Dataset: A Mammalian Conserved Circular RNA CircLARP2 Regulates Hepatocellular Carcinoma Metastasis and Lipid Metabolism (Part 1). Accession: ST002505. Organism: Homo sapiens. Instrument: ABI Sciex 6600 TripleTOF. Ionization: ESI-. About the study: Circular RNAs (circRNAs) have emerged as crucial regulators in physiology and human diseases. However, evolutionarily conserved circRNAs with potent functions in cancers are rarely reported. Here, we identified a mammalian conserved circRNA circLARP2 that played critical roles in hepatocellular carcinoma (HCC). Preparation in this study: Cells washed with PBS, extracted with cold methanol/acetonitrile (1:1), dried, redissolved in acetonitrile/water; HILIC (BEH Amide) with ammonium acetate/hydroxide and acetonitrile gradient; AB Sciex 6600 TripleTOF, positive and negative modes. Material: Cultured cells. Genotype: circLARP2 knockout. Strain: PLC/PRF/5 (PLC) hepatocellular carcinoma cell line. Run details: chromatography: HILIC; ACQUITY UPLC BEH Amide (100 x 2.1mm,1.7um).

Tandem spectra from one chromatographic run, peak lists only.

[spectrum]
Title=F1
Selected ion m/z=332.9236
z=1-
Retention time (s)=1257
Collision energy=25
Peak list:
112.985   999 | 180.972   92 | 214.929   50
265.149   206

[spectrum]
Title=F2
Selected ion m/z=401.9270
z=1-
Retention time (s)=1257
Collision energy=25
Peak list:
112.985   85 | 129.975   999 | 137.915   44
197.963   83 | 248.942   41

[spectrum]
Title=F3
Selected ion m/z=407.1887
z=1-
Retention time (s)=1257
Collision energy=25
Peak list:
85.936   87 | 92.927   169 | 102.956   171
103.071   110 | 119.946   124 | 186.856   106
339.201   999

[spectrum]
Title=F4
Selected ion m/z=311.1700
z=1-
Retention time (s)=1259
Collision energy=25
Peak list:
92.927   29 | 102.956   12 | 146.961   17
174.956   231 | 214.016   8 | 216.218   9
222.849   10 | 242.946   8 | 311.170   999

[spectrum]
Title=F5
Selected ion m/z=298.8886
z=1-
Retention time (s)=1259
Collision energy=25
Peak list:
94.924   999 | 102.956   228 | 104.953   240
162.912   52 | 230.902   31 | 269.942   31
271.009   39

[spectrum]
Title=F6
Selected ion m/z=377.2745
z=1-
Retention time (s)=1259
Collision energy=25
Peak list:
104.953   999 | 112.985   224 | 157.011   111
172.941   146 | 214.009   98 | 214.030   138
240.930   114 | 309.178   52

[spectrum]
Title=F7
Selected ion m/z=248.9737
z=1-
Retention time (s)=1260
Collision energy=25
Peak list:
112.985   999 | 248.974   676

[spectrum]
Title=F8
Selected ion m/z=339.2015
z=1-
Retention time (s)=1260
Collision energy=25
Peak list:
92.927   13 | 102.956   20 | 112.985   20
119.947   20 | 130.010   10 | 159.947   16
202.943   13 | 203.936   22 | 271.228   14
339.201   999

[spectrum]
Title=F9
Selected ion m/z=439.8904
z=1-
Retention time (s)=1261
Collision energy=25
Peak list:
112.985   122 | 117.083   62 | 119.946   199
217.977   96 | 235.927   999 | 235.953   124

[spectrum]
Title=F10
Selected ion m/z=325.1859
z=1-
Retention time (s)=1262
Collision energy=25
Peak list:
92.927   13 | 102.956   16 | 104.953   67
112.985   15 | 119.946   18 | 121.944   37
129.975   12 | 189.008   12 | 215.042   19
325.186   999

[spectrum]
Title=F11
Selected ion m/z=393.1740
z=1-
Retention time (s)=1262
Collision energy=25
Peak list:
92.927   72 | 102.957   106 | 104.953   341
112.985   122 | 144.904   96 | 188.893   101
189.010   158 | 217.904   89 | 266.902   68
325.186   999

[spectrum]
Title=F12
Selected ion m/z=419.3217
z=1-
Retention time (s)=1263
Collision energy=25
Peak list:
112.985   413 | 126.951   414 | 146.966   613
146.983   807 | 157.012   365 | 201.250   405
213.987   999 | 301.945   443 | 331.110   401
351.137   361
